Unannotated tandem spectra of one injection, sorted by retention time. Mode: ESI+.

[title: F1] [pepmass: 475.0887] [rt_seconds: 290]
mz | Rel. Int.
--- | ---
102.970 | 5
139.005 | 8
149.009 | 4
180.999 | 5
181.097 | 5
188.971 | 5
198.044 | 5
205.004 | 10
209.029 | 7
222.972 | 10
243.061 | 8
251.162 | 4
339.076 | 5
349.141 | 5
382.009 | 4
383.955 | 6
410.166 | 4
475.088 | 100

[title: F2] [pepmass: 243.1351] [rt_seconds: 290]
mz | Rel. Int.
--- | ---
75.044 | 7
82.073 | 10
96.083 | 9
101.060 | 7
109.061 | 10
112.991 | 6
114.100 | 9
123.076 | 10
165.042 | 12
195.029 | 11
196.970 | 11
206.205 | 10
224.067 | 19
225.059 | 15
226.050 | 12
227.038 | 20
230.036 | 7
243.136 | 100

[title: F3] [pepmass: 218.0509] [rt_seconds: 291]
mz | Rel. Int.
--- | ---
75.025 | 4
177.025 | 20
186.030 | 100
187.027 | 25
188.023 | 7
195.035 | 82
196.032 | 18
197.030 | 4
204.041 | 34
205.041 | 10

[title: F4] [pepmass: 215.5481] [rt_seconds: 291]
mz | Rel. Int.
--- | ---
75.025 | 29
109.102 | 23
114.073 | 13
133.011 | 17
133.928 | 16
149.047 | 22
161.006 | 16
177.026 | 20
186.028 | 100
188.969 | 19
191.001 | 36
195.031 | 23
196.024 | 36
204.038 | 38
204.146 | 19
205.039 | 13
206.978 | 16
207.031 | 18

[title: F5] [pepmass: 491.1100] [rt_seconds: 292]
mz | Rel. Int.
--- | ---
114.953 | 7
186.028 | 14
188.971 | 8
189.973 | 4
207.034 | 4
246.958 | 8
248.937 | 5
262.991 | 13
281.003 | 5
281.051 | 5
282.978 | 4
318.037 | 5
326.049 | 5
334.068 | 100
335.066 | 46
336.065 | 10
343.070 | 15
344.071 | 10

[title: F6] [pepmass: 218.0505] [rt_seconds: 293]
mz | Rel. Int.
--- | ---
75.026 | 5
114.953 | 7
160.992 | 4
169.012 | 5
177.025 | 16
178.016 | 6
186.031 | 85
187.019 | 27
188.017 | 5
188.973 | 8
190.951 | 5
195.035 | 79
196.027 | 46
197.017 | 10
204.040 | 100
205.032 | 14
213.045 | 9
216.048 | 6

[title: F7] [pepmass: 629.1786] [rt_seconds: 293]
mz | Rel. Int.
--- | ---
191.000 | 7
192.978 | 6
207.033 | 20
209.010 | 9
223.066 | 27
225.042 | 17
248.988 | 22
265.020 | 25
266.999 | 20
281.051 | 76
282.049 | 14
283.036 | 14
297.084 | 9
299.062 | 100
300.059 | 24
301.066 | 6
315.096 | 37
317.094 | 8

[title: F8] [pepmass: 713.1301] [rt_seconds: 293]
mz | Rel. Int.
--- | ---
188.969 | 15
205.002 | 29
206.980 | 26
224.992 | 12
241.022 | 9
262.991 | 43
337.004 | 9
353.042 | 68
354.041 | 14
355.033 | 18
371.052 | 72
372.051 | 13
373.044 | 15
399.045 | 100
400.050 | 22
401.040 | 12
402.057 | 11
417.060 | 28

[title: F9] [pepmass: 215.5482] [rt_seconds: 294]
mz | Rel. Int.
--- | ---
75.026 | 9
90.902 | 10
97.069 | 9
114.950 | 15
123.080 | 17
131.928 | 15
133.056 | 6
153.024 | 10
177.025 | 19
186.028 | 77
186.190 | 6
187.018 | 8
188.969 | 10
195.033 | 100
196.024 | 13
204.040 | 25
206.980 | 7
213.044 | 12

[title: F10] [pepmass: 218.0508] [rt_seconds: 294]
mz | Rel. Int.
--- | ---
75.026 | 10
115.952 | 7
130.987 | 4
136.963 | 5
177.023 | 17
178.009 | 6
186.030 | 100
186.965 | 6
187.027 | 14
188.970 | 10
191.002 | 5
195.033 | 46
196.028 | 26
197.022 | 7
204.043 | 15
205.038 | 6
206.985 | 10
207.036 | 8

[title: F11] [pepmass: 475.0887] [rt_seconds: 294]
mz | Rel. Int.
--- | ---
124.081 | 2
191.006 | 3
197.082 | 2
206.147 | 3
223.010 | 2
223.065 | 4
241.026 | 2
312.163 | 2
313.168 | 3
315.037 | 2
351.217 | 2
353.050 | 2
354.052 | 3
380.002 | 2
405.157 | 4
473.029 | 2
473.239 | 2
475.089 | 100

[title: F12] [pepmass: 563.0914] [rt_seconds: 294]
mz | Rel. Int.
--- | ---
98.984 | 3
141.022 | 3
144.979 | 3
161.025 | 3
164.083 | 3
188.977 | 3
191.065 | 3
200.029 | 3
223.064 | 5
241.044 | 3
253.076 | 3
268.987 | 3
271.115 | 4
353.000 | 3
375.068 | 3
397.179 | 3
417.039 | 3
563.091 | 100

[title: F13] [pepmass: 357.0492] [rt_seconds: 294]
mz | Rel. Int.
--- | ---
91.058 | 47
186.029 | 32
205.010 | 16
209.083 | 21
248.990 | 15
268.976 | 18
281.049 | 40
283.032 | 23
285.011 | 17
297.085 | 27
297.168 | 14
299.061 | 58
324.983 | 55
325.990 | 20
341.019 | 100
342.018 | 35
343.010 | 40
357.045 | 22

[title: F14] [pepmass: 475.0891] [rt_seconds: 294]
mz | Rel. Int.
--- | ---
123.117 | 2
130.028 | 1
133.100 | 2
181.079 | 3
188.969 | 3
213.132 | 2
225.040 | 2
240.985 | 2
288.127 | 2
304.181 | 2
334.064 | 1
351.981 | 2
352.131 | 1
371.046 | 2
372.682 | 2
405.157 | 3
473.035 | 2
475.088 | 100

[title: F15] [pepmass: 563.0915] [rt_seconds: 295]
mz | Rel. Int.
--- | ---
95.086 | 4
97.064 | 4
124.991 | 6
130.989 | 4
253.119 | 4
261.062 | 5
284.042 | 4
337.079 | 7
338.080 | 4
353.040 | 5
372.058 | 4
395.944 | 4
489.517 | 5
498.502 | 4
508.036 | 4
529.228 | 4
560.274 | 5
563.091 | 100

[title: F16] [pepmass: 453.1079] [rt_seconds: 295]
mz | Rel. Int.
--- | ---
91.054 | 9
135.062 | 9
153.074 | 10
224.987 | 8
253.020 | 11
268.975 | 9
324.986 | 15
325.987 | 21
338.206 | 9
341.014 | 27
357.049 | 12
359.031 | 100
360.030 | 36
361.024 | 17
362.024 | 12
410.230 | 9
415.038 | 24
418.081 | 9

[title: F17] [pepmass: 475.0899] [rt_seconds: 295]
mz | Rel. Int.
--- | ---
115.076 | 11
137.095 | 10
139.064 | 10
157.015 | 10
161.026 | 11
197.082 | 21
210.119 | 11
211.097 | 16
223.063 | 11
233.080 | 10
320.160 | 12
343.138 | 16
369.190 | 10
371.051 | 14
455.015 | 12
473.038 | 56
473.317 | 18
475.090 | 100

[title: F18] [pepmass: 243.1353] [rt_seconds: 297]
mz | Rel. Int.
--- | ---
109.064 | 11
143.066 | 13
148.089 | 10
153.096 | 17
157.015 | 15
167.106 | 13
177.025 | 15
192.033 | 11
197.154 | 17
204.983 | 13
208.029 | 13
210.001 | 14
224.032 | 22
224.067 | 25
225.056 | 13
226.042 | 19
241.034 | 14
243.135 | 100

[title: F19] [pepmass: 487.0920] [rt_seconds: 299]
mz | Rel. Int.
--- | ---
83.049 | 1
97.064 | 2
123.039 | 1
125.105 | 1
137.060 | 1
207.030 | 1
208.039 | 1
209.014 | 1
223.066 | 1
224.066 | 2
225.063 | 3
226.054 | 1
227.038 | 1
371.049 | 1
410.206 | 1
431.082 | 2
485.114 | 2
487.092 | 100

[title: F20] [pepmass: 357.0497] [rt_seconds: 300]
mz | Rel. Int.
--- | ---
91.057 | 28
178.965 | 16
222.942 | 9
250.968 | 25
252.963 | 9
265.019 | 14
267.001 | 19
268.976 | 26
294.939 | 14
299.061 | 22
324.985 | 47
325.983 | 36
341.018 | 100
342.024 | 23
342.997 | 57
344.010 | 22
344.990 | 13
357.051 | 11

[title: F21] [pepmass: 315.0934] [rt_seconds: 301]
mz | Rel. Int.
--- | ---
164.986 | 5
191.001 | 48
192.001 | 6
207.033 | 94
208.035 | 13
209.012 | 23
223.064 | 94
224.064 | 21
225.043 | 100
226.043 | 15
227.036 | 10
248.989 | 7
265.020 | 10
267.000 | 6
281.052 | 16
283.034 | 5
299.062 | 29
300.065 | 8

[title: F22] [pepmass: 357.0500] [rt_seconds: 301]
mz | Rel. Int.
--- | ---
75.044 | 18
81.068 | 14
91.056 | 16
178.965 | 21
222.936 | 9
240.035 | 9
250.969 | 23
266.019 | 10
266.997 | 15
268.983 | 18
285.008 | 35
324.989 | 85
325.989 | 16
326.987 | 32
341.022 | 100
342.013 | 33
343.000 | 44
344.007 | 15

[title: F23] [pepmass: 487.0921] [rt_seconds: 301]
mz | Rel. Int.
--- | ---
81.071 | 2
97.065 | 3
116.909 | 2
181.089 | 2
188.970 | 2
190.995 | 2
207.080 | 2
208.031 | 2
209.027 | 3
227.043 | 3
290.034 | 4
291.033 | 2
297.059 | 2
322.974 | 2
346.986 | 2
442.025 | 2
485.130 | 3
487.094 | 100

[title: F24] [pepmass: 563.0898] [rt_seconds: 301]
mz | Rel. Int.
--- | ---
139.008 | 1
175.036 | 1
188.969 | 1
251.128 | 1
266.997 | 1
272.007 | 1
281.023 | 1
295.059 | 1
330.962 | 1
345.742 | 1
365.042 | 1
372.062 | 1
374.069 | 1
402.983 | 3
433.000 | 1
489.102 | 1
491.056 | 3
563.089 | 100

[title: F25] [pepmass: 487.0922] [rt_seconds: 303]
mz | Rel. Int.
--- | ---
87.043 | 1
119.086 | 1
207.032 | 1
223.065 | 1
226.047 | 1
227.040 | 1
249.989 | 1
282.057 | 1
283.050 | 2
299.058 | 1
301.070 | 1
302.057 | 1
359.071 | 1
389.018 | 1
401.175 | 1
431.086 | 1
432.095 | 1
487.093 | 100

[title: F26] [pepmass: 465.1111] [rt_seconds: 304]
mz | Rel. Int.
--- | ---
191.000 | 26
207.033 | 46
209.012 | 11
223.063 | 34
225.043 | 58
226.042 | 16
248.989 | 27
265.020 | 22
266.998 | 13
281.052 | 91
282.054 | 20
283.032 | 20
299.062 | 100
300.063 | 30
355.069 | 18
359.029 | 15
429.089 | 24
430.090 | 15

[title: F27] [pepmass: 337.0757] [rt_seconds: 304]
mz | Rel. Int.
--- | ---
115.001 | 3
123.038 | 2
123.078 | 3
130.985 | 2
187.026 | 4
191.000 | 3
207.036 | 5
209.090 | 2
225.041 | 2
265.022 | 3
279.025 | 2
281.049 | 6
291.035 | 2
298.079 | 2
299.064 | 7
300.059 | 4
301.064 | 3
337.076 | 100

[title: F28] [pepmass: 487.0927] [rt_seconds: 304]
mz | Rel. Int.
--- | ---
96.999 | 2
133.085 | 2
190.988 | 1
234.080 | 1
255.131 | 1
276.161 | 1
282.060 | 1
283.050 | 3
294.919 | 1
299.066 | 2
300.063 | 2
301.060 | 2
357.069 | 1
380.021 | 1
402.166 | 1
431.084 | 3
459.224 | 2
487.091 | 100

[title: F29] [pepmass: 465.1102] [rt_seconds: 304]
mz | Rel. Int.
--- | ---
191.000 | 16
207.032 | 54
209.011 | 10
223.066 | 58
225.044 | 61
226.045 | 11
248.991 | 21
265.021 | 13
267.002 | 12
281.053 | 50
282.053 | 12
283.044 | 18
299.063 | 100
300.065 | 26
301.056 | 11
355.068 | 20
359.028 | 10
429.087 | 21

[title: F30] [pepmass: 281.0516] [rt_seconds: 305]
mz | Rel. Int.
--- | ---
109.101 | 19
176.985 | 41
191.003 | 45
192.997 | 30
207.025 | 33
208.037 | 23
209.008 | 28
209.031 | 23
223.026 | 32
223.094 | 15
243.131 | 20
248.990 | 100
249.990 | 33
265.024 | 58
266.021 | 25
267.005 | 49
268.991 | 15
281.051 | 95

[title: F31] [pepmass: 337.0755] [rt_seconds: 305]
mz | Rel. Int.
--- | ---
99.044 | 1
195.035 | 3
206.981 | 1
207.034 | 2
210.028 | 2
225.066 | 2
226.063 | 2
264.173 | 1
266.024 | 2
281.052 | 4
282.044 | 1
283.033 | 2
297.082 | 2
299.063 | 7
300.065 | 2
301.065 | 1
335.189 | 4
337.076 | 100

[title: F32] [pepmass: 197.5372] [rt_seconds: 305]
mz | Rel. Int.
--- | ---
75.025 | 37
93.037 | 5
114.954 | 10
130.985 | 16
132.963 | 7
133.013 | 9
138.067 | 7
149.047 | 6
151.023 | 14
177.027 | 28
178.019 | 8
178.970 | 7
181.093 | 6
186.030 | 100
187.028 | 19
189.974 | 6
195.034 | 42
196.032 | 24

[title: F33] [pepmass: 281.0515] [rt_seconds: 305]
mz | Rel. Int.
--- | ---
97.098 | 12
123.082 | 19
191.001 | 21
192.973 | 12
194.996 | 15
205.013 | 28
223.937 | 14
225.039 | 32
247.257 | 13
248.986 | 70
265.020 | 93
266.021 | 25
267.001 | 84
268.001 | 14
268.997 | 13
279.122 | 12
279.158 | 23
281.053 | 100

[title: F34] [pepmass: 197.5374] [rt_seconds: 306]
mz | Rel. Int.
--- | ---
75.025 | 13
91.051 | 4
114.952 | 15
115.004 | 7
130.983 | 18
132.959 | 9
133.010 | 10
148.997 | 12
149.047 | 6
150.098 | 5
151.022 | 5
158.035 | 5
177.027 | 15
178.022 | 8
186.030 | 100
187.028 | 13
195.035 | 47
196.027 | 9

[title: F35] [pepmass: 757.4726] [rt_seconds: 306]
mz | Rel. Int.
--- | ---
155.069 | 4
164.084 | 2
191.070 | 3
267.019 | 2
271.156 | 3
369.192 | 3
376.196 | 2
410.998 | 3
413.147 | 2
421.478 | 2
435.215 | 3
469.225 | 2
479.243 | 2
523.278 | 2
533.255 | 2
685.380 | 3
753.538 | 3
757.467 | 100

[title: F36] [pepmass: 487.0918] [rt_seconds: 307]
mz | Rel. Int.
--- | ---
97.065 | 1
123.047 | 1
175.034 | 1
197.077 | 1
207.032 | 2
209.023 | 1
225.048 | 1
225.074 | 1
227.041 | 2
254.152 | 1
255.118 | 1
297.086 | 1
301.061 | 1
325.042 | 1
413.250 | 1
431.092 | 1
485.121 | 2
487.093 | 100

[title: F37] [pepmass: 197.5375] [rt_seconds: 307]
mz | Rel. Int.
--- | ---
75.026 | 64
96.045 | 13
114.953 | 33
123.086 | 14
130.986 | 29
132.966 | 27
133.016 | 41
141.814 | 12
145.944 | 13
149.046 | 15
151.026 | 32
179.023 | 21
186.029 | 98
187.028 | 21
188.972 | 48
192.943 | 14
195.034 | 100
196.035 | 14

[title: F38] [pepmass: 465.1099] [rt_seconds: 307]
mz | Rel. Int.
--- | ---
149.043 | 11
191.003 | 23
207.033 | 66
208.035 | 11
209.011 | 26
223.063 | 44
225.044 | 100
226.046 | 12
265.017 | 16
267.001 | 10
281.054 | 50
282.052 | 11
299.064 | 82
300.066 | 15
301.061 | 15
355.071 | 46
356.075 | 27
429.083 | 19

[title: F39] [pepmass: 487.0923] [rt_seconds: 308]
mz | Rel. Int.
--- | ---
81.071 | 2
125.065 | 2
138.065 | 2
139.008 | 2
153.050 | 2
181.088 | 2
181.157 | 2
189.020 | 2
193.084 | 2
209.080 | 2
227.060 | 2
252.995 | 2
277.171 | 2
359.223 | 2
366.231 | 2
471.336 | 2
485.113 | 8
487.091 | 100

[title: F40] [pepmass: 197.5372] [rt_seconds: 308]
mz | Rel. Int.
--- | ---
75.025 | 7
108.024 | 7
114.952 | 12
130.983 | 29
131.984 | 8
134.039 | 7
148.994 | 12
150.974 | 8
151.025 | 14
153.078 | 7
177.026 | 14
177.054 | 7
178.021 | 7
186.031 | 100
187.028 | 9
188.018 | 7
195.035 | 44
196.031 | 15

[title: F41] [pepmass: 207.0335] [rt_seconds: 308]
mz | Rel. Int.
--- | ---
75.025 | 14
84.959 | 9
114.952 | 6
115.004 | 6
125.986 | 7
133.012 | 6
133.031 | 6
150.974 | 9
151.119 | 6
152.030 | 9
162.963 | 9
169.034 | 10
191.002 | 71
192.001 | 9
193.001 | 9
194.013 | 8
196.974 | 8
207.032 | 100

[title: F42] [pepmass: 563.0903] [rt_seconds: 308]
mz | Rel. Int.
--- | ---
113.062 | 2
114.066 | 1
123.116 | 2
130.984 | 1
167.010 | 1
189.024 | 1
209.077 | 1
224.074 | 1
290.029 | 2
293.122 | 1
329.166 | 1
337.078 | 1
353.045 | 2
418.994 | 2
420.998 | 1
478.918 | 1
491.071 | 1
563.089 | 100

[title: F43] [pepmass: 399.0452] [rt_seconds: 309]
mz | Rel. Int.
--- | ---
82.945 | 18
188.970 | 77
189.969 | 20
205.003 | 47
206.987 | 49
223.015 | 23
224.991 | 16
241.021 | 25
262.993 | 17
339.081 | 26
353.043 | 81
354.041 | 19
371.057 | 100
372.052 | 26
373.050 | 31
389.062 | 21
397.040 | 17
399.043 | 19

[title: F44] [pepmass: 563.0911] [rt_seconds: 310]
mz | Rel. Int.
--- | ---
101.064 | 3
113.072 | 2
139.007 | 5
156.009 | 2
197.085 | 4
204.998 | 2
207.065 | 2
209.090 | 2
260.092 | 2
306.104 | 2
315.045 | 2
377.032 | 2
389.024 | 2
398.038 | 2
402.984 | 2
491.056 | 2
512.846 | 2
563.091 | 100

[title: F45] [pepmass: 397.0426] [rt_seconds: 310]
mz | Rel. Int.
--- | ---
114.951 | 18
137.057 | 13
139.006 | 19
145.043 | 14
188.969 | 19
205.002 | 48
206.982 | 28
223.013 | 26
225.000 | 28
329.170 | 17
337.076 | 49
340.968 | 13
353.046 | 24
359.024 | 28
360.949 | 18
371.052 | 100
372.041 | 25
397.047 | 27

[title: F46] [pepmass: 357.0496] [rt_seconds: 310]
mz | Rel. Int.
--- | ---
99.080 | 21
111.043 | 21
177.125 | 24
209.076 | 26
213.061 | 29
218.056 | 25
248.989 | 30
265.019 | 43
267.004 | 23
273.888 | 20
281.049 | 37
294.941 | 24
299.067 | 38
324.984 | 59
325.987 | 42
341.018 | 100
342.028 | 30
355.207 | 31

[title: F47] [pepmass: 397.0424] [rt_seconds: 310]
mz | Rel. Int.
--- | ---
153.019 | 17
169.051 | 11
188.970 | 74
205.000 | 42
206.980 | 21
209.079 | 16
219.180 | 19
223.010 | 15
225.110 | 12
335.183 | 11
337.074 | 23
339.858 | 12
353.034 | 16
355.045 | 12
371.049 | 100
372.058 | 12
379.313 | 18
397.039 | 26

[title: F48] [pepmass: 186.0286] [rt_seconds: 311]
mz | Rel. Int.
--- | ---
75.030 | 5
84.959 | 10
92.947 | 6
95.047 | 12
98.983 | 7
114.953 | 7
124.085 | 6
126.018 | 6
130.984 | 16
132.971 | 8
136.045 | 5
139.075 | 6
152.976 | 7
157.020 | 6
161.965 | 9
167.080 | 6
167.140 | 6
186.030 | 100

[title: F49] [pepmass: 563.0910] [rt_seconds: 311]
mz | Rel. Int.
--- | ---
101.023 | 6
123.041 | 11
139.007 | 7
191.030 | 6
197.076 | 6
211.061 | 7
223.097 | 6
236.985 | 7
249.111 | 7
252.028 | 7
287.024 | 6
335.175 | 6
357.202 | 7
358.080 | 6
371.162 | 6
417.714 | 9
461.034 | 8
563.089 | 100

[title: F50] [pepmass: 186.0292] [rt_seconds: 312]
mz | Rel. Int.
--- | ---
87.080 | 21
100.933 | 18
113.046 | 21
116.003 | 19
116.948 | 18
119.980 | 17
129.089 | 18
132.959 | 19
137.010 | 18
143.922 | 19
144.003 | 33
145.960 | 17
156.063 | 18
169.083 | 27
169.998 | 21
171.995 | 17
178.023 | 17
186.031 | 100

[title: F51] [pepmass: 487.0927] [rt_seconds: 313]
mz | Rel. Int.
--- | ---
116.055 | 1
145.102 | 1
192.996 | 3
212.088 | 1
219.054 | 1
223.084 | 1
224.995 | 1
225.053 | 1
226.052 | 1
325.962 | 1
337.305 | 1
375.088 | 1
383.164 | 1
401.172 | 2
419.177 | 1
485.116 | 2
485.329 | 1
487.093 | 100

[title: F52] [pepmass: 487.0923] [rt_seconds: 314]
mz | Rel. Int.
--- | ---
101.059 | 1
175.040 | 1
208.026 | 1
222.972 | 1
223.063 | 2
224.061 | 1
225.046 | 1
225.065 | 1
226.051 | 1
227.041 | 1
252.032 | 1
361.024 | 1
419.180 | 1
431.091 | 2
432.093 | 1
437.187 | 1
485.108 | 1
487.093 | 100

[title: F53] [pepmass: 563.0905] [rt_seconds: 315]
mz | Rel. Int.
--- | ---
83.051 | 4
115.076 | 5
125.064 | 4
132.090 | 4
140.013 | 5
197.113 | 4
210.974 | 4
211.061 | 4
211.096 | 8
213.116 | 4
224.991 | 4
227.165 | 4
293.193 | 5
296.984 | 4
371.043 | 4
372.061 | 4
561.217 | 4
563.088 | 100

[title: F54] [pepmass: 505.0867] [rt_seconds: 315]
mz | Rel. Int.
--- | ---
127.053 | 12
147.066 | 13
215.144 | 13
239.097 | 22
261.139 | 14
325.960 | 19
326.966 | 36
384.954 | 55
400.988 | 100
401.988 | 41
402.961 | 39
403.977 | 18
404.972 | 18
418.995 | 47
419.987 | 19
489.052 | 23
490.063 | 13
503.346 | 16

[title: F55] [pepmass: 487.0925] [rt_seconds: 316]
mz | Rel. Int.
--- | ---
113.060 | 3
125.099 | 3
130.096 | 3
142.935 | 3
169.092 | 5
222.986 | 4
262.004 | 4
325.942 | 4
335.118 | 3
353.060 | 3
361.018 | 4
405.329 | 3
415.126 | 3
419.174 | 3
429.225 | 3
431.086 | 4
485.108 | 6
487.093 | 100

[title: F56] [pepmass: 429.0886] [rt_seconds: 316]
mz | Rel. Int.
--- | ---
91.057 | 7
147.064 | 18
149.046 | 25
150.043 | 9
167.055 | 18
179.071 | 6
207.032 | 7
225.043 | 9
341.017 | 38
342.021 | 9
343.014 | 7
353.037 | 11
359.031 | 100
360.029 | 32
361.022 | 8
371.063 | 6
427.189 | 6
429.089 | 10

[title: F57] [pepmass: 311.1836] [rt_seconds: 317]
mz | Rel. Int.
--- | ---
123.042 | 3
133.014 | 2
139.008 | 3
162.969 | 3
164.983 | 2
176.988 | 2
179.002 | 2
179.069 | 2
180.980 | 2
181.084 | 5
191.001 | 26
207.033 | 29
209.012 | 11
223.062 | 6
225.043 | 14
299.062 | 4
309.130 | 6
311.184 | 100

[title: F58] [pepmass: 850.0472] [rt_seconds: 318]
mz | Rel. Int.
--- | ---
123.044 | 5
123.079 | 5
164.082 | 5
205.009 | 6
215.975 | 5
223.945 | 5
227.931 | 7
245.939 | 16
297.096 | 5
319.929 | 8
353.166 | 6
431.947 | 7
446.233 | 5
619.699 | 6
676.989 | 7
807.999 | 100
809.013 | 17
850.058 | 16

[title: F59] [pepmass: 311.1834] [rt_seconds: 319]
mz | Rel. Int.
--- | ---
91.053 | 5
97.064 | 4
123.046 | 4
137.056 | 5
149.023 | 5
164.984 | 5
180.981 | 3
189.020 | 9
191.000 | 35
207.034 | 32
209.011 | 23
223.066 | 6
225.040 | 29
227.022 | 5
267.010 | 5
309.133 | 5
309.160 | 5
311.183 | 100

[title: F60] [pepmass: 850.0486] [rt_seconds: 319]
mz | Rel. Int.
--- | ---
123.043 | 6
139.009 | 8
182.969 | 6
215.985 | 6
227.928 | 11
228.909 | 14
236.959 | 7
253.005 | 7
297.135 | 7
317.933 | 7
342.951 | 6
385.187 | 6
411.304 | 6
655.968 | 6
675.986 | 22
808.001 | 100
809.003 | 16
850.048 | 10

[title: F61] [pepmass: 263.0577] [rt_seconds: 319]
mz | Rel. Int.
--- | ---
99.043 | 9
99.080 | 12
121.063 | 11
132.976 | 14
134.063 | 9
171.995 | 9
175.975 | 9
176.997 | 9
188.968 | 12
190.998 | 37
192.001 | 15
207.030 | 49
209.006 | 21
210.008 | 9
223.063 | 44
225.044 | 100
226.041 | 18
263.060 | 9

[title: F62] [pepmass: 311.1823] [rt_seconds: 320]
mz | Rel. Int.
--- | ---
97.066 | 7
123.040 | 9
151.078 | 5
162.970 | 19
165.048 | 5
178.967 | 5
191.001 | 100
207.033 | 74
209.012 | 28
221.114 | 8
225.045 | 44
225.115 | 5
227.023 | 12
248.989 | 10
265.021 | 13
267.002 | 16
309.135 | 10
311.183 | 50

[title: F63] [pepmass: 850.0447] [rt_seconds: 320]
mz | Rel. Int.
--- | ---
156.959 | 5
157.856 | 7
164.959 | 8
189.973 | 6
227.929 | 11
254.115 | 7
299.932 | 6
319.933 | 13
346.170 | 6
468.043 | 7
504.051 | 6
539.041 | 12
543.959 | 9
608.003 | 6
635.967 | 6
675.974 | 14
808.000 | 100
809.020 | 22

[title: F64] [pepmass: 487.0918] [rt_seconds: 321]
mz | Rel. Int.
--- | ---
209.079 | 1
223.063 | 1
227.042 | 1
252.033 | 1
262.035 | 1
357.070 | 1
360.037 | 1
361.026 | 1
401.175 | 1
431.090 | 2
432.085 | 1
485.117 | 1
487.093 | 100

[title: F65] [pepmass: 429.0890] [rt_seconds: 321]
mz | Rel. Int.
--- | ---
91.059 | 10
139.075 | 10
147.065 | 41
148.068 | 7
149.046 | 38
149.070 | 8
167.056 | 9
191.000 | 9
191.055 | 7
207.031 | 10
225.044 | 14
324.991 | 14
341.018 | 30
359.029 | 100
360.033 | 19
361.026 | 25
371.049 | 12
429.087 | 28

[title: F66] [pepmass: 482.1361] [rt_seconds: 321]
mz | Rel. Int.
--- | ---
191.001 | 20
207.032 | 27
209.013 | 22
223.064 | 30
225.043 | 49
250.967 | 20
261.040 | 16
266.999 | 38
283.265 | 21
285.011 | 20
324.992 | 14
341.014 | 16
355.074 | 28
357.056 | 22
359.030 | 33
429.092 | 100
430.091 | 28
431.089 | 19

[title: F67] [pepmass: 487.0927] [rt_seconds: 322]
mz | Rel. Int.
--- | ---
207.033 | 1
225.060 | 1
252.032 | 1
261.038 | 2
262.036 | 1
268.995 | 1
287.009 | 1
299.069 | 1
355.070 | 1
357.071 | 1
401.170 | 1
431.091 | 1
487.093 | 100

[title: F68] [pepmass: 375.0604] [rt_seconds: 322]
mz | Rel. Int.
--- | ---
207.032 | 7
209.022 | 6
223.067 | 9
270.974 | 5
285.010 | 9
295.942 | 5
324.996 | 7
325.994 | 5
326.982 | 6
341.016 | 30
342.021 | 6
343.021 | 7
355.067 | 6
357.052 | 17
359.030 | 100
360.031 | 24
361.027 | 22
362.027 | 5

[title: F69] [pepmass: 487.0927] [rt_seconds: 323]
mz | Rel. Int.
--- | ---
209.080 | 1
210.011 | 1
223.064 | 1
224.065 | 1
225.063 | 1
226.042 | 1
227.037 | 1
243.053 | 1
252.034 | 1
261.036 | 2
285.018 | 1
286.010 | 1
287.011 | 1
297.030 | 1
359.028 | 1
431.092 | 1
443.031 | 1
487.093 | 100

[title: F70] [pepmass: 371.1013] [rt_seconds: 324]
mz | Rel. Int.
--- | ---
91.057 | 16
149.046 | 13
178.965 | 10
248.988 | 14
250.968 | 25
265.019 | 9
267.000 | 71
267.999 | 13
268.980 | 23
281.053 | 17
283.032 | 8
285.011 | 73
286.011 | 13
287.010 | 10
299.061 | 18
355.071 | 100
356.072 | 31
357.068 | 16

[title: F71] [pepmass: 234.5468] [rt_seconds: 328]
mz | Rel. Int.
--- | ---
75.025 | 7
114.953 | 8
133.015 | 4
188.969 | 7
214.032 | 19
215.028 | 6
223.039 | 100
224.036 | 19
225.031 | 4
232.041 | 11

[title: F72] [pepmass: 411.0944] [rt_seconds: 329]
mz | Rel. Int.
--- | ---
215.033 | 1
223.039 | 3
224.038 | 2
225.066 | 1
411.096 | 100

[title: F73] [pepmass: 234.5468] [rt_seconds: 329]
mz | Rel. Int.
--- | ---
75.026 | 8
188.976 | 4
214.035 | 12
223.038 | 100
224.035 | 31
225.031 | 8
232.044 | 15

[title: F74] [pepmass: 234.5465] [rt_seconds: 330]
mz | Rel. Int.
--- | ---
75.025 | 11
114.952 | 11
130.985 | 4
151.025 | 10
188.970 | 7
206.983 | 8
214.035 | 7
215.029 | 11
223.038 | 100
224.036 | 20
225.021 | 5
225.038 | 8
232.044 | 7
233.044 | 6

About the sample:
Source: Eggerthella lenta
Acquired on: maXis
Preparation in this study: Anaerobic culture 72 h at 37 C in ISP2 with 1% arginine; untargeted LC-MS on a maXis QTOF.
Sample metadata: strain: A2; time: 72 h; setting: anaerobic, 37 C; medium: ISP2 with 1% arginine; method: maXis
Dataset: UCSF E lenta cultures of 30 isolates
